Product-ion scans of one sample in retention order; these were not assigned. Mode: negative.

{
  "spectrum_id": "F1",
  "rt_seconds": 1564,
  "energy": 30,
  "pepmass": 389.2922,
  "ms2": [[59.0138, 999], [61.9884, 31], [143.9913, 89]]
}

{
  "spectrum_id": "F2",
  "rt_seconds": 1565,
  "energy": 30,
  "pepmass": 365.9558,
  "ms2": [[51.9565, 48], [59.0140, 123], [61.9884, 59], [119.9470, 331], [232.2152, 51], [283.2644, 999], [284.2688, 222]]
}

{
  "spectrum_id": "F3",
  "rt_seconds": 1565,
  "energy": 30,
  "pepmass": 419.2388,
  "ms2": [[59.0136, 860], [62.0578, 509], [141.0176, 815], [255.2336, 950], [337.2375, 999], [387.0650, 556]]
}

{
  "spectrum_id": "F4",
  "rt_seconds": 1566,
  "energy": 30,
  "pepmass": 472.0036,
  "ms2": [[61.9884, 319], [76.9886, 129], [143.9911, 999]]
}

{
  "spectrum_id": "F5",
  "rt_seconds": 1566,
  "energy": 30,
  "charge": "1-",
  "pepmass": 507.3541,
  "ms2": [[59.0138, 999], [63.9614, 248], [117.1554, 228], [354.3461, 206]]
}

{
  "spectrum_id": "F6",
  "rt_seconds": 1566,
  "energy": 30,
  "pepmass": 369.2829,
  "ms2": [[59.0139, 580], [61.9883, 405], [90.8985, 230], [99.0086, 456], [146.9673, 334], [287.9924, 243], [369.2806, 999]]
}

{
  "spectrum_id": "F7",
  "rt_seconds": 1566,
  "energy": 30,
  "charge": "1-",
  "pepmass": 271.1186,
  "ms2": [[85.2166, 934], [119.4472, 869], [174.7813, 857], [179.5478, 999], [181.9168, 912], [203.5454, 916]]
}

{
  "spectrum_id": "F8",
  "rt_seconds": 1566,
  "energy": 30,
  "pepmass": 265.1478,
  "ms2": [[117.0279, 107], [121.0295, 999], [265.1486, 354]]
}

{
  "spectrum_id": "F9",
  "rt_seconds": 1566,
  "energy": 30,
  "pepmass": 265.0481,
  "ms2": [[74.6264, 94], [97.4442, 95], [121.0292, 999], [146.9264, 86]]
}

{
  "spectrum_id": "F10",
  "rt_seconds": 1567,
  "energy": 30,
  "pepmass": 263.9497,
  "ms2": [[55.5874, 999], [60.9049, 857], [63.4200, 857], [80.8221, 973], [118.4116, 888], [239.0094, 898]]
}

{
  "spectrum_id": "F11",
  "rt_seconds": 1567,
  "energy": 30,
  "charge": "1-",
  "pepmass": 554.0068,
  "ms2": [[92.0556, 157], [143.9914, 999], [354.6021, 148]]
}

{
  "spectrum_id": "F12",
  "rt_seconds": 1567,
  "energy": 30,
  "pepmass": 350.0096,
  "ms2": [[59.0138, 368], [68.9642, 153], [92.1089, 136], [121.0293, 999], [194.1728, 131], [304.8269, 155]]
}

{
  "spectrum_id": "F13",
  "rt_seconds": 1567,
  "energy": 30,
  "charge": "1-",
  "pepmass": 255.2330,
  "ms2": [[255.1620, 7], [255.2330, 999], [255.3035, 7]]
}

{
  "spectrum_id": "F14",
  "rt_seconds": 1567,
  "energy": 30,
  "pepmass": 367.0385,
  "ms2": [[59.0137, 102], [121.0294, 999], [141.0172, 128], [202.1857, 72], [203.0324, 622], [254.0268, 71], [284.2687, 152], [308.9694, 103]]
}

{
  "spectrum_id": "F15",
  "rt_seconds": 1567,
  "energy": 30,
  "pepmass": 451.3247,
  "ms2": [[61.9882, 132], [121.0292, 999], [141.0170, 99], [146.9662, 172], [206.0063, 94], [299.3218, 91], [432.1606, 90]]
}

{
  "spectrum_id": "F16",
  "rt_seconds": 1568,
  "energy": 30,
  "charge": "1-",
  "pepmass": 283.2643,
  "ms2": [[118.9693, 5], [283.2643, 999]]
}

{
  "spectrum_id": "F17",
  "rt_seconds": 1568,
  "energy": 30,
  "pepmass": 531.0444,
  "ms2": [[121.0297, 676], [141.0166, 438], [203.0317, 999], [241.8942, 227]]
}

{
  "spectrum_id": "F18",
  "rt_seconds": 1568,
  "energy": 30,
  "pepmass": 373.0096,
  "ms2": [[59.0138, 225], [61.9883, 999], [127.0010, 498], [141.0166, 351], [142.1744, 149], [143.9916, 252]]
}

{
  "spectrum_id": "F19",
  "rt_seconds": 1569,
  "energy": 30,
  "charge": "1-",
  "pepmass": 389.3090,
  "ms2": [[59.0139, 999], [61.9883, 39], [143.9914, 85]]
}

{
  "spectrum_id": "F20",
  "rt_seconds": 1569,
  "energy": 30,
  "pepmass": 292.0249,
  "ms2": [[59.0139, 547], [61.9883, 999], [81.9725, 231], [105.0971, 241], [193.1595, 303], [248.2032, 659]]
}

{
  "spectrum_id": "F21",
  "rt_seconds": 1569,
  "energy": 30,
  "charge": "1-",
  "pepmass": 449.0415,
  "ms2": [[121.0292, 545], [141.0173, 278], [203.0325, 999], [268.7962, 124]]
}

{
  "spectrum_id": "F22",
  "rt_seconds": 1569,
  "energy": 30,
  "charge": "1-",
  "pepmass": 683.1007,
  "ms2": [[91.0485, 888], [103.1283, 999], [111.7165, 966], [140.5683, 901], [333.7074, 949]]
}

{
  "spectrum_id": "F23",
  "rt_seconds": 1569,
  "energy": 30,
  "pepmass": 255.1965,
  "ms2": [[62.9187, 999]]
}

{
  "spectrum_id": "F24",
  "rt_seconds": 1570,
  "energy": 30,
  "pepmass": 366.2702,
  "ms2": [[59.0141, 135], [61.9885, 213], [72.0098, 151], [119.9470, 785], [121.0296, 999], [141.0172, 218], [151.8159, 159], [203.0331, 430], [284.2685, 563]]
}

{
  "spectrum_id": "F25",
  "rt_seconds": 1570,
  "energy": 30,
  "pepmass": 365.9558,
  "ms2": [[59.0140, 145], [61.9884, 84], [119.9470, 276], [132.1402, 50], [283.2639, 999], [283.3010, 82], [284.2688, 182]]
}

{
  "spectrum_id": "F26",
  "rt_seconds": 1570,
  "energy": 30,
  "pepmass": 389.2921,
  "ms2": [[59.0138, 999], [61.9884, 21], [143.9915, 82]]
}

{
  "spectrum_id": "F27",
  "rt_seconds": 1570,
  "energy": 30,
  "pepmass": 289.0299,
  "ms2": [[59.0138, 999], [60.0173, 155], [150.0766, 30], [204.9747, 109], [205.1719, 36], [211.8690, 30], [228.9755, 142], [229.9831, 35]]
}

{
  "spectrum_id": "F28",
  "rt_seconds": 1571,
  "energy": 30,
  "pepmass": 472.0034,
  "ms2": [[61.9884, 270], [143.9914, 999], [444.1181, 82], [460.2366, 85]]
}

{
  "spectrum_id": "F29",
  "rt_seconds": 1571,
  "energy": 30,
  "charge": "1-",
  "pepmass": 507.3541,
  "ms2": [[59.0138, 999], [85.9937, 194], [102.9661, 209], [103.0711, 217], [103.0971, 224], [163.9282, 230], [178.9884, 397]]
}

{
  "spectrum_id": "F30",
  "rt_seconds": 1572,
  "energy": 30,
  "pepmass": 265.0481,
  "ms2": [[53.2315, 109], [54.3212, 111], [121.0293, 999], [155.4095, 96]]
}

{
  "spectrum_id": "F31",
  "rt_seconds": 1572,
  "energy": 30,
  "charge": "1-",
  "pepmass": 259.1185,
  "ms2": [[115.8660, 337], [121.0296, 999], [190.8020, 335], [194.7802, 338], [239.1770, 350], [259.1211, 518]]
}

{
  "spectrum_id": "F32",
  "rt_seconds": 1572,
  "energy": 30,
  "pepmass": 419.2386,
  "ms2": [[56.9785, 344], [59.0140, 753], [135.9830, 356], [141.0170, 999], [255.2322, 826], [337.2363, 624]]
}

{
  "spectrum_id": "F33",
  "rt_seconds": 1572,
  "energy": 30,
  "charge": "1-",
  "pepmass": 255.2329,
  "ms2": [[255.1617, 7], [255.2044, 28], [255.2330, 999], [255.2869, 5], [255.3037, 7]]
}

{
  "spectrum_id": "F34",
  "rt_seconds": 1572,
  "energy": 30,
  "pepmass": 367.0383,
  "ms2": [[59.0138, 100], [121.0295, 999], [141.0172, 120], [167.9773, 68], [203.0331, 449], [284.2682, 145], [308.9703, 81]]
}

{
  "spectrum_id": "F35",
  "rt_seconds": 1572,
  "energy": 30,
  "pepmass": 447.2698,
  "ms2": [[53.9646, 197], [59.0138, 230], [118.9697, 432], [119.9468, 404], [120.0547, 182], [141.0171, 373], [143.9901, 246], [144.1075, 234], [197.0834, 194], [283.2643, 999], [365.2676, 807], [405.2914, 215]]
}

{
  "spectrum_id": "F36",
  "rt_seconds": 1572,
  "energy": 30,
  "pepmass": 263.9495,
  "ms2": [[60.5714, 819], [64.0019, 737], [101.9033, 747], [105.6229, 844], [111.1010, 874], [192.6221, 999]]
}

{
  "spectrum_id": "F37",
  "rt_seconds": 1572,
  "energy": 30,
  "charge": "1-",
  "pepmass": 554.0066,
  "ms2": [[61.9885, 327], [143.9917, 999], [250.2160, 182], [505.2134, 174]]
}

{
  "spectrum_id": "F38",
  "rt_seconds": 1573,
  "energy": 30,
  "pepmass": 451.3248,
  "ms2": [[61.9884, 284], [121.0292, 999], [141.0175, 94], [143.9922, 114], [146.9663, 189], [206.0068, 132], [210.9845, 97]]
}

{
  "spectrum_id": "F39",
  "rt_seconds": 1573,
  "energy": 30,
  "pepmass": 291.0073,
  "ms2": [[59.0140, 175], [61.9883, 999], [112.8978, 55], [127.0016, 143]]
}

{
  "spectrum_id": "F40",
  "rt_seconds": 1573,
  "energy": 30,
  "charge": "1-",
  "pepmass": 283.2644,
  "ms2": [[118.9698, 6], [283.2642, 999]]
}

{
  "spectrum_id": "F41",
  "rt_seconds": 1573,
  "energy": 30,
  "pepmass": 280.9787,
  "ms2": [[116.9722, 999], [171.9197, 157]]
}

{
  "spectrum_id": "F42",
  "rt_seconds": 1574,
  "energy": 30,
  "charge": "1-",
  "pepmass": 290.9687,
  "ms2": [[59.0139, 165], [61.9883, 999], [127.0014, 182], [141.0180, 130]]
}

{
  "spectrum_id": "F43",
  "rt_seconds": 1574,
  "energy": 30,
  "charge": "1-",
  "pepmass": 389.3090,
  "ms2": [[59.0139, 999], [61.9883, 33], [143.9914, 83]]
}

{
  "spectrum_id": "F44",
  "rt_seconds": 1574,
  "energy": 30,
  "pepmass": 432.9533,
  "ms2": [[59.0140, 530], [67.0431, 259], [244.9761, 999], [332.7046, 276]]
}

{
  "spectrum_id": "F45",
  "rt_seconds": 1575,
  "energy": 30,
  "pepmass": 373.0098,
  "ms2": [[59.0140, 487], [61.9885, 835], [127.0014, 999], [129.8374, 258], [141.0168, 617], [143.9916, 563], [181.1318, 202]]
}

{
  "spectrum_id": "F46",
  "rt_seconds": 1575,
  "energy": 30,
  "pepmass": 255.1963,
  "ms2": [[255.2029, 29], [255.2329, 999]]
}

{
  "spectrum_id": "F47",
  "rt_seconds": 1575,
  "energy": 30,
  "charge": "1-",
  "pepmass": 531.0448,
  "ms2": [[91.0383, 248], [121.0298, 598], [141.0175, 412], [203.0330, 999], [426.9997, 263], [500.0824, 287]]
}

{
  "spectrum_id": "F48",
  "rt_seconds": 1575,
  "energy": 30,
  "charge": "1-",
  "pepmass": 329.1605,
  "ms2": [[59.0139, 999], [69.6806, 703], [75.4274, 777], [80.5799, 703], [87.2901, 703], [121.4639, 734], [301.3076, 777], [329.1634, 865]]
}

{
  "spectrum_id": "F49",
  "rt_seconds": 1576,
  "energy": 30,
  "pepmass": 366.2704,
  "ms2": [[61.9885, 131], [104.9826, 124], [119.9473, 414], [121.0294, 999], [141.0166, 132], [188.1113, 112], [201.8469, 103], [203.0336, 396], [284.2684, 429]]
}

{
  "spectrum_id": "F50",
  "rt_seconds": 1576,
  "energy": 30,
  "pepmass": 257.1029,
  "ms2": [[69.8931, 999]]
}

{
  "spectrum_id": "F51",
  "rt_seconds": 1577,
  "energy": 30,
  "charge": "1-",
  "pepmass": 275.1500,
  "ms2": [[52.8580, 731], [53.4660, 867], [69.6862, 760], [75.8420, 999], [131.9189, 938], [140.7063, 783]]
}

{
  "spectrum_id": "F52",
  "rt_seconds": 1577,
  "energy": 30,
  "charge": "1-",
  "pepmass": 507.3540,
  "ms2": [[59.0139, 999], [85.8304, 267], [170.5604, 257], [243.4920, 301], [397.9759, 256]]
}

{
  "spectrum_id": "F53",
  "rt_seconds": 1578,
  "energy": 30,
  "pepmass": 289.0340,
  "ms2": [[59.0138, 999], [60.0173, 100], [166.1412, 33], [186.9638, 37], [204.9757, 46], [228.9755, 128]]
}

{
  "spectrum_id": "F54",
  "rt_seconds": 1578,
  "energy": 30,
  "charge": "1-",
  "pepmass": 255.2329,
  "ms2": [[87.0086, 5], [173.0456, 24], [173.0818, 5], [255.2328, 999]]
}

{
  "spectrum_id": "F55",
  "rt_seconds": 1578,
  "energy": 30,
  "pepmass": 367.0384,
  "ms2": [[121.0295, 999], [141.0172, 164], [203.0321, 600], [218.1638, 75], [268.0382, 78], [284.2675, 99], [308.9712, 91]]
}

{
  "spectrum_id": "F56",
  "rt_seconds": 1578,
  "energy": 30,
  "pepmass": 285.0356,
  "ms2": [[59.0138, 109], [121.0294, 999], [141.0169, 82], [145.1930, 45], [203.0331, 308]]
}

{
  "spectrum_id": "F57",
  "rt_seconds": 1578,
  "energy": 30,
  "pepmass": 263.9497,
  "ms2": [[59.2744, 774], [73.3959, 999], [95.6583, 723], [161.6316, 993], [174.2384, 764], [210.1620, 819]]
}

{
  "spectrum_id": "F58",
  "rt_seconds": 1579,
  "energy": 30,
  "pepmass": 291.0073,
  "ms2": [[59.0139, 656], [61.9882, 849], [89.8894, 122], [111.8452, 148], [127.0012, 999], [141.0173, 529], [163.9402, 146], [266.1067, 163]]
}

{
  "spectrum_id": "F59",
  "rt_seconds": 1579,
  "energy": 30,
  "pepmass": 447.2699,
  "ms2": [[57.9464, 342], [59.0139, 727], [87.0091, 412], [118.9695, 541], [119.9472, 621], [125.0131, 315], [141.0167, 474], [201.0259, 422], [283.2650, 999], [365.2673, 619]]
}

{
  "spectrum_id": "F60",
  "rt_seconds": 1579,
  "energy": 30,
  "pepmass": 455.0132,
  "ms2": [[59.0138, 249], [127.0011, 890], [141.0168, 999], [168.1176, 144], [280.0208, 118]]
}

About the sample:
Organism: Caenorhabditis elegans
Instrument: Thermo Orbitrap ID-X Tribrid
Time: day 1 adult
Genotype: wild type
Material: whole worms (day 1 adults)
Medium: NGM plates with OP50, 51 mM NaCl
Method: negative mode lipidomics, C18
Sample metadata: sample source: C.Elegans tissue
Study: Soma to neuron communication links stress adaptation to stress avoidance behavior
